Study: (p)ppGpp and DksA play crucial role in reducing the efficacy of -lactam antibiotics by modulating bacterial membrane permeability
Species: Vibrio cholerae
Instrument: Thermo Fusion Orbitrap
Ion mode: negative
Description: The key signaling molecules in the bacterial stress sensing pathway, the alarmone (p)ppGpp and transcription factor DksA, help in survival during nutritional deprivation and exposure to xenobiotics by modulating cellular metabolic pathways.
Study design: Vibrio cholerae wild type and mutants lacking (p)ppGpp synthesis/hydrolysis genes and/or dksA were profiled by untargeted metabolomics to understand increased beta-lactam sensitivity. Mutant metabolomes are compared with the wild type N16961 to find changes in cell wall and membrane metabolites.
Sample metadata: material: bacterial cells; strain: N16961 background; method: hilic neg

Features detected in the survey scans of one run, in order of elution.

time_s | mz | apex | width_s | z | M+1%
347 | 346.7888 | 8.2e3 | 14 | - | -
347 | 328.9006 | 8.2e3 | 30 | - | -
347 | 178.8429 | 8.1e3 | 18 | - | -
347 | 310.9345 | 7.5e3 | 14 | - | -
347 | 320.7469 | 7.4e3 | 12 | - | -
347 | 169.8770 | 7.4e3 | 14 | - | -
347 | 173.0819 | 6.9e3 | 28 | - | -
347 | 296.9189 | 6.9e3 | 27 | - | -
347 | 418.7240 | 6.7e3 | 12 | - | -
347 | 390.6611 | 6.1e3 | 44 | - | -
347 | 434.7551 | 6.1e3 | 16 | - | -
347 | 444.7659 | 5.9e3 | 12 | - | -
347 | 277.0511 | 5.9e3 | 11 | - | -
347 | 215.0099 | 5.8e3 | 32 | - | -
347 | 410.7107 | 5.2e3 | 7 | - | -
347 | 568.5863 | 4.9e3 | 16 | - | -
347 | 222.8271 | 4.7e3 | 12 | - | -
347 | 324.7414 | 4.6e3 | 9 | - | -
347 | 386.6663 | 4.6e3 | 11 | - | -
349 | 352.9972 | 2.6e4 | 7 | - | -
349 | 316.1516 | 1.9e4 | 18 | - | -
349 | 270.8588 | 1.4e4 | 12 | - | -
349 | 344.7912 | 1.2e4 | 12 | - | -
349 | 314.7309 | 1.1e4 | 16 | - | -
349 | 150.0018 | 1.1e4 | 250 | - | -
349 | 175.0723 | 1.0e4 | 9 | - | -
349 | 368.8358 | 1.0e4 | 12 | - | -
349 | 262.8456 | 8.9e3 | 18 | - | -
349 | 322.7441 | 8.5e3 | 19 | - | -
349 | 238.8011 | 8.4e3 | 19 | - | -
349 | 420.7214 | 7.3e3 | 14 | - | -
349 | 338.7754 | 7.2e3 | 23 | - | -
349 | 264.8428 | 7.2e3 | 21 | - | -
349 | 375.2485 | 6.8e3 | 135 | - | -
349 | 112.0232 | 6.0e3 | 147 | - | -
349 | 254.8848 | 5.8e3 | 23 | - | -
349 | 352.8618 | 5.6e3 | 12 | - | -
349 | 346.8461 | 5.3e3 | 11 | - | -
349 | 518.6983 | 5.3e3 | 21 | - | -
349 | 230.8403 | 5.2e3 | 14 | - | -
349 | 241.1810 | 5.0e3 | 39 | - | -
349 | 145.0617 | 4.7e3 | 9 | - | -
351 | 115.0399 | 4.3e4 | 101 | - | -
351 | 98.9667 | 3.3e4 | 27 | - | -
351 | 784.1502 | 2.9e4 | 7 | - | -
351 | 286.8901 | 1.1e4 | 14 | - | -
351 | 246.8142 | 8.8e3 | 12 | - | -
351 | 294.9032 | 8.0e3 | 14 | - | -
351 | 310.9941 | 7.8e3 | 11 | - | -
351 | 159.9922 | 6.1e3 | 43 | - | -
351 | 248.8115 | 5.9e3 | 19 | - | -
351 | 123.0086 | 5.4e3 | 28 | - | -
351 | 180.8400 | 4.7e3 | 43 | - | -
353 | 279.0391 | 7.4e3 | 9 | - | -
353 | 137.8918 | 5.7e3 | 43 | - | -
353 | 158.0902 | 5.4e3 | 32 | - | -
354 | 442.9435 | 4.5e4 | 5 | - | -
354 | 627.9532 | 3.8e4 | 7 | - | -
354 | 136.8916 | 2.9e4 | 73 | - | -
354 | 221.9755 | 2.8e4 | 14 | - | -
354 | 444.9410 | 2.4e4 | 7 | - | -
354 | 204.0046 | 2.4e4 | 14 | - | -
354 | 426.9697 | 2.2e4 | 7 | - | -
354 | 665.9090 | 1.8e4 | 7 | - | -
354 | 246.9975 | 1.8e4 | 9 | - | -
354 | 480.8993 | 1.7e4 | 11 | - | -
354 | 378.0979 | 1.6e4 | 9 | - | -
354 | 205.0830 | 1.2e4 | 7 | - | -
354 | 135.8947 | 1.1e4 | 76 | - | -
354 | 169.8769 | 9.0e3 | 7 | - | -
354 | 373.1731 | 7.8e3 | 12 | - | -
354 | 332.1466 | 7.3e3 | 9 | - | -
354 | 182.0225 | 6.6e3 | 11 | - | -
354 | 251.9894 | 6.6e3 | 11 | - | -
356 | 168.0278 | 4.3e4 | 9 | - | -
356 | 264.0727 | 3.6e4 | 11 | - | -
356 | 404.9876 | 3.4e4 | 7 | - | -
356 | 399.0464 | 3.4e4 | 11 | - | -
356 | 228.0490 | 3.3e4 | 9 | - | -
356 | 556.0178 | 3.1e4 | 5 | - | -
356 | 183.9707 | 3.1e4 | 5 | - | -
356 | 408.9651 | 2.6e4 | 7 | - | -
356 | 245.9713 | 2.5e4 | 5 | - | -
356 | 244.0141 | 2.1e4 | 7 | - | -
356 | 455.0976 | 1.9e4 | 19 | - | -
356 | 406.9849 | 1.9e4 | 7 | - | -
356 | 230.0074 | 1.8e4 | 9 | - | -
356 | 145.5782 | 1.4e4 | 14 | - | -
356 | 766.1083 | 1.3e4 | 7 | - | -
356 | 156.0302 | 1.3e4 | 7 | - | -
356 | 375.0189 | 1.1e4 | 7 | - | -
356 | 130.0509 | 1.0e4 | 11 | - | -
356 | 437.0022 | 8.7e3 | 7 | - | -
356 | 218.0671 | 8.6e3 | 16 | - | -
356 | 471.2391 | 8.1e3 | 7 | - | -
356 | 302.1359 | 7.8e3 | 12 | - | -
356 | 206.0016 | 7.5e3 | 14 | - | -
356 | 185.9998 | 7.1e3 | 16 | - | -
356 | 125.8997 | 6.9e3 | 16 | - | -
356 | 189.0405 | 5.9e3 | 11 | - | -
358 | 132.8677 | 4.9e4 | 18 | - | -
358 | 159.0774 | 4.0e4 | 9 | - | -
358 | 259.1301 | 3.9e4 | 9 | - | -
358 | 791.0839 | 3.2e4 | 5 | - | -
358 | 318.0235 | 2.7e4 | 12 | - | -
358 | 134.8646 | 2.6e4 | 19 | - | -
358 | 373.1004 | 2.5e4 | 7 | - | -
358 | 146.0622 | 2.3e4 | 7 | - | -
358 | 539.0093 | 2.0e4 | 7 | - | -
358 | 829.0397 | 1.9e4 | 5 | - | -
358 | 716.0523 | 1.9e4 | 7 | - | -
358 | 146.5157 | 1.8e4 | 12 | - | -
358 | 134.8660 | 1.8e4 | 18 | - | -
358 | 123.9020 | 1.7e4 | 21 | - | -
358 | 132.9957 | 1.7e4 | 18 | - | -
358 | 288.1203 | 1.5e4 | 14 | - | -
358 | 261.9869 | 1.3e4 | 12 | - | -
358 | 234.0620 | 1.3e4 | 14 | - | -
358 | 136.8630 | 1.3e4 | 7 | - | -
358 | 243.0624 | 1.2e4 | 21 | - | -
358 | 308.9923 | 1.2e4 | 7 | - | -
358 | 132.6068 | 8.8e3 | 11 | - | -
358 | 355.9794 | 8.3e3 | 11 | - | -
358 | 302.0496 | 8.2e3 | 9 | - | -
358 | 129.0322 | 7.5e3 | 12 | - | -
358 | 246.0212 | 7.0e3 | 11 | - | -
358 | 359.1573 | 6.8e3 | 16 | - | -
360 | 302.5337 | 4.9e4 | 9 | 2 | 21
360 | 354.0001 | 4.7e4 | 9 | - | -
360 | 356.0156 | 4.4e4 | 11 | - | -
360 | 181.9859 | 3.2e4 | 11 | - | -
360 | 352.9971 | 2.8e4 | 9 | - | -
360 | 319.9252 | 2.6e4 | 7 | - | -
360 | 156.0665 | 1.9e4 | 16 | - | -
360 | 354.9942 | 1.6e4 | 9 | - | -
360 | 391.9559 | 1.1e4 | 7 | - | -
360 | 504.9342 | 1.0e4 | 9 | - | -
360 | 303.9513 | 9.9e3 | 9 | - | -
360 | 265.9954 | 7.9e3 | 11 | - | -
360 | 749.1329 | 7.8e3 | 7 | - | -
360 | 94.0660 | 6.4e3 | 9 | - | -
361 | 374.0628 | 3.6e4 | 9 | 2 | 23
361 | 72.9929 | 2.3e4 | 16 | - | -
361 | 717.2953 | 1.9e4 | 7 | - | -
361 | 358.1440 | 1.8e4 | 7 | - | -
361 | 98.9557 | 1.2e4 | 11 | - | -
361 | 393.9715 | 1.1e4 | 9 | - | -
361 | 331.9480 | 1.0e4 | 7 | - | -
361 | 133.0312 | 9.7e3 | 16 | - | -
361 | 318.1308 | 6.3e3 | 16 | - | -
361 | 133.1050 | 4.7e3 | 9 | - | -
363 | 523.1684 | 4.2e4 | 9 | - | -
363 | 344.0403 | 2.8e4 | 9 | - | -
363 | 186.0174 | 2.2e4 | 7 | - | -
363 | 160.0614 | 1.8e4 | 14 | - | -
363 | 132.9999 | 1.5e4 | 12 | - | -
363 | 351.9977 | 7.8e3 | 12 | - | -
363 | 102.0276 | 4.6e3 | 30 | - | -
365 | 414.0212 | 4.9e4 | 9 | - | -
365 | 274.1047 | 2.6e4 | 11 | - | -
365 | 146.0672 | 2.5e4 | 18 | - | -
365 | 146.0230 | 1.7e4 | 9 | - | -
365 | 192.9908 | 1.4e4 | 11 | - | -
365 | 215.0674 | 1.4e4 | 11 | - | -
365 | 283.9771 | 1.2e4 | 18 | - | -
365 | 451.9771 | 9.4e3 | 7 | - | -
365 | 208.0017 | 8.2e3 | 12 | - | -
365 | 145.9421 | 7.4e3 | 14 | - | -
365 | 246.0621 | 7.4e3 | 7 | - | -
365 | 118.9984 | 6.2e3 | 21 | - | -
365 | 294.0833 | 5.8e3 | 9 | - | -
365 | 360.1414 | 5.7e3 | 7 | - | -
365 | 163.0248 | 5.1e3 | 14 | - | -
367 | 316.0441 | 4.9e4 | 16 | - | -
367 | 878.1759 | 4.6e4 | 7 | 1 | 33
367 | 376.0652 | 4.4e4 | 9 | - | -
367 | 260.0889 | 3.6e4 | 9 | - | -
367 | 211.0014 | 3.1e4 | 18 | - | -
367 | 266.0050 | 2.7e4 | 18 | - | -
367 | 806.3431 | 2.1e4 | 9 | 1 | 31
367 | 319.9347 | 1.8e4 | 7 | - | -
367 | 379.9559 | 1.7e4 | 9 | - | -
367 | 146.0290 | 1.7e4 | 14 | - | -
367 | 485.0582 | 1.6e4 | 11 | - | -
367 | 334.1257 | 1.5e4 | 11 | - | -
367 | 620.0538 | 1.5e4 | 7 | - | -
367 | 231.0987 | 1.4e4 | 14 | - | -
367 | 504.9440 | 1.2e4 | 9 | - | -
367 | 232.8930 | 1.2e4 | 11 | - | -
367 | 447.1023 | 1.1e4 | 7 | - | -
367 | 256.0230 | 9.6e3 | 11 | - | -
367 | 179.0197 | 8.1e3 | 20 | - | -
367 | 215.1038 | 7.7e3 | 7 | - | -
367 | 144.0665 | 5.8e3 | 7 | - | -
369 | 511.1071 | 3.6e4 | 9 | - | -
369 | 205.0354 | 3.5e4 | 14 | - | -
369 | 88.9878 | 3.4e4 | 23 | - | -
369 | 348.6053 | 3.1e4 | 7 | - | -
369 | 444.0322 | 2.9e4 | 9 | - | -
369 | 618.0858 | 2.8e4 | 11 | - | -
